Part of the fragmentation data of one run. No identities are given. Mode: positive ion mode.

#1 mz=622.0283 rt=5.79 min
80.950 7
223.929 5
225.991 5
232.913 6
250.939 7
286.937 7
288.925 6
290.978 5
331.956 6
337.103 6
353.129 9
379.091 6
391.975 5
404.018 6
412.840 5
455.990 11
478.155 7
506.731 6
536.153 5
539.996 14
550.884 8
622.031 100

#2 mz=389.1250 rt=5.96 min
164.085 4
165.052 5
169.016 6
227.045 5
243.009 4
254.062 4
273.119 8
331.083 7
331.130 10
341.069 14
342.062 6
344.091 4
344.939 4
349.143 4
350.148 4
356.093 5
357.079 4
359.082 39
360.072 7
375.114 4
387.186 5
389.127 100

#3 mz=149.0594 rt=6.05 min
74.961 9
106.038 8
122.018 8
130.093 14
131.998 6
149.063 100

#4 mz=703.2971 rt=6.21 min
483.161 5
485.163 5
496.163 4
497.179 7
498.189 8
499.195 5
538.320 7
542.211 3
555.177 3
557.202 3
629.197 3
657.263 10
658.195 4
658.266 12
659.269 8
660.257 4
685.284 5
686.286 3
699.354 9
700.357 24
701.356 12
703.296 100

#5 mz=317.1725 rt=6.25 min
101.048 7
137.101 8
149.060 79
150.069 9
164.920 5
175.040 4
232.917 7
250.943 18
253.174 6
259.105 18
273.001 6
274.018 5
300.913 5
303.985 4
317.169 100

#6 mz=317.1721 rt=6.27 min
149.060 22
204.940 3
209.892 4
230.051 3
238.055 3
246.079 3
250.937 4
259.094 9
271.224 4
287.910 5
315.195 4
317.174 100

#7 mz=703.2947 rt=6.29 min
186.222 7
304.150 5
406.936 6
426.033 5
483.159 7
497.185 5
507.746 6
522.950 6
529.818 6
537.303 6
541.196 7
564.723 6
599.247 5
630.237 6
633.297 7
639.212 5
641.418 5
657.261 18
658.237 7
658.280 9
663.305 6
703.296 100

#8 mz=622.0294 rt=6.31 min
170.971 12
177.113 11
180.147 10
210.033 10
260.892 9
285.954 13
288.937 11
324.147 9
373.998 11
398.930 10
471.779 8
505.515 9
505.804 15
511.775 10
522.599 10
541.031 13
547.789 10
554.766 9
558.896 8
576.671 11
576.980 12
622.025 100

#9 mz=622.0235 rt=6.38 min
120.984 6
132.986 7
143.080 9
167.941 8
211.829 6
228.978 7
248.918 11
248.985 7
381.056 8
393.986 9
398.860 6
428.848 11
459.172 8
477.989 7
489.288 8
516.147 6
539.991 10
558.012 9
561.114 6
584.244 7
618.002 8
622.031 100

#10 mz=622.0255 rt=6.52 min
135.009 7
177.055 7
192.063 6
205.831 8
250.027 7
274.933 9
315.141 6
318.991 5
332.843 5
353.950 7
373.904 7
380.990 6
413.993 6
415.958 8
445.471 5
533.077 7
540.004 6
552.975 9
558.020 12
589.005 6
618.228 6
622.026 100

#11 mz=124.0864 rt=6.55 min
83.060 12
84.960 12
97.030 13
97.992 10
102.969 13
110.031 16
118.948 13
124.087 100

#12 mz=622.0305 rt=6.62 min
140.066 6
170.957 7
243.058 6
262.033 5
263.966 7
271.971 6
287.945 6
339.223 9
365.130 10
390.029 5
415.961 6
438.005 6
442.916 7
453.967 11
477.991 9
533.845 6
535.109 6
603.351 7
619.013 6
619.227 6
619.297 6
622.034 100

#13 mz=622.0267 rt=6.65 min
170.957 6
185.951 6
248.914 5
267.992 7
283.991 11
287.946 7
313.242 7
327.009 7
351.969 7
373.965 6
377.237 8
394.789 7
435.196 7
486.858 7
487.120 6
495.100 10
536.606 7
540.017 6
560.570 7
561.994 5
573.160 8
622.030 100

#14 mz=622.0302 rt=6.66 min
123.986 5
182.942 7
194.970 6
337.105 5
352.965 5
353.960 6
355.779 9
362.909 7
365.907 5
402.850 9
404.959 6
415.854 6
431.041 6
454.809 5
459.009 5
497.167 7
525.708 5
534.814 8
548.857 5
565.120 6
620.350 5
622.026 100

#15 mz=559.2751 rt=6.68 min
111.042 17
137.968 8
147.056 7
169.083 20
170.092 12
187.097 45
188.099 10
220.933 7
227.104 7
227.129 20
258.985 7
270.160 6
326.890 9
362.878 10
368.922 7
373.190 16
374.199 9
469.023 6
494.579 8
509.674 7
536.506 10
559.275 100

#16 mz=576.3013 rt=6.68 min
111.078 13
169.037 14
169.090 17
170.092 12
187.097 100
188.108 12
191.959 13
227.132 32
228.129 18
234.999 14
303.064 14
323.169 13
373.185 73
395.843 14
413.213 23
472.926 14
532.085 11
559.271 62
560.273 21
561.269 13
574.194 13
576.298 83

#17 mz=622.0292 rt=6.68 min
130.046 8
132.988 7
164.919 9
169.086 8
187.139 7
236.968 8
245.936 15
247.934 8
250.894 7
316.047 9
323.167 14
324.168 9
338.901 9
360.972 8
368.947 10
399.047 8
459.301 8
528.752 8
537.403 10
540.010 15
558.013 8
622.029 100

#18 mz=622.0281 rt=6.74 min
134.923 7
149.134 6
166.937 10
169.050 12
211.053 7
248.983 7
272.794 13
305.995 11
323.218 9
325.108 8
338.886 12
365.138 8
393.974 13
471.023 6
488.045 8
518.764 8
544.954 8
558.022 8
579.975 11
586.925 8
603.162 6
622.026 100

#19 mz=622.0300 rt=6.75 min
80.949 6
108.999 6
139.041 8
226.875 10
232.920 6
254.932 6
284.974 6
300.919 6
311.045 8
327.125 8
391.975 7
394.212 6
418.983 11
436.145 6
439.202 7
443.900 14
476.001 8
540.007 11
540.081 8
579.210 9
619.275 15
622.032 100

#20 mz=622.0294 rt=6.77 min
136.870 12
183.959 11
226.948 11
268.924 13
287.945 13
303.982 11
314.962 18
336.941 11
337.074 12
350.965 11
361.030 12
369.040 13
390.108 14
405.713 15
475.999 26
512.800 11
540.008 17
541.122 11
558.021 13
576.025 13
618.899 15
622.025 100

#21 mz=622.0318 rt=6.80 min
97.025 8
121.024 8
164.955 7
185.980 7
227.922 8
245.096 14
261.906 13
273.257 10
278.948 9
287.945 13
327.878 10
329.960 9
332.958 9
333.184 7
333.963 10
383.818 7
393.836 7
413.179 7
466.825 9
468.761 9
559.255 8
622.030 100

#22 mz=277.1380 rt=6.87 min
79.055 8
119.020 9
131.003 8
135.112 5
149.008 11
149.125 5
156.042 15
158.996 7
165.004 11
167.015 10
176.999 8
183.907 8
186.066 11
195.106 7
205.041 8
223.200 6
241.050 7
255.996 7
277.139 100

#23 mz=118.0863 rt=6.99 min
115.009 11
118.086 100

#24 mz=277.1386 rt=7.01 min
93.068 10
147.116 10
149.013 22
153.088 7
158.075 10
161.022 12
161.998 11
162.133 13
167.011 10
191.019 21
213.922 19
217.044 6
219.053 10
225.140 10
252.953 7
275.124 12
277.138 100

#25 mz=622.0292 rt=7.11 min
154.928 5
225.024 4
228.901 5
232.923 5
247.934 13
248.972 5
250.955 5
293.062 8
311.077 7
373.951 5
428.817 6
436.867 6
449.792 5
468.122 6
540.002 9
557.988 11
562.787 5
579.066 5
581.666 5
597.446 6
602.129 7
622.027 100

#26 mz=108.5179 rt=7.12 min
87.005 38
96.009 100
98.016 36
105.013 43

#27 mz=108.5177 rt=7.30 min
77.999 41
87.004 100
96.010 53
105.015 59

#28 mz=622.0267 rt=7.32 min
185.951 11
227.932 7
248.920 8
264.159 7
274.928 15
284.941 9
286.892 9
306.992 9
311.003 7
326.926 6
339.842 11
349.134 8
363.190 6
393.975 14
431.879 9
512.809 7
540.007 12
557.967 9
567.853 13
619.368 11
619.843 8
622.025 100

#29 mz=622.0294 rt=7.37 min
225.892 8
226.936 9
247.925 12
252.184 8
268.942 9
317.906 10
328.882 13
336.912 8
389.255 8
400.022 12
416.864 8
424.102 8
512.465 9
528.981 9
540.007 27
558.027 10
573.142 8
582.681 9
589.307 13
619.369 8
620.396 10
622.026 100

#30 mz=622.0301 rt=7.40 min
188.004 7
265.011 10
289.973 11
308.946 10
334.941 9
361.243 9
374.014 7
388.038 8
391.094 11
449.206 11
455.979 10
472.139 9
475.998 24
478.012 7
487.107 10
493.879 12
540.005 12
544.672 11
561.159 7
581.201 9
620.368 7
622.029 100

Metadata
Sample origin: Citrus sinensis
MS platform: maXis 4G
Preparation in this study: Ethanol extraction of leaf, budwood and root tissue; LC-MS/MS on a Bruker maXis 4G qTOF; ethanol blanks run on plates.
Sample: setting: orchard grove; genotype: rootstock Swingle; strain: Hamlin scion; disease rating: 3; material: Leaf; health: Sick; extract: ethanol
Dataset: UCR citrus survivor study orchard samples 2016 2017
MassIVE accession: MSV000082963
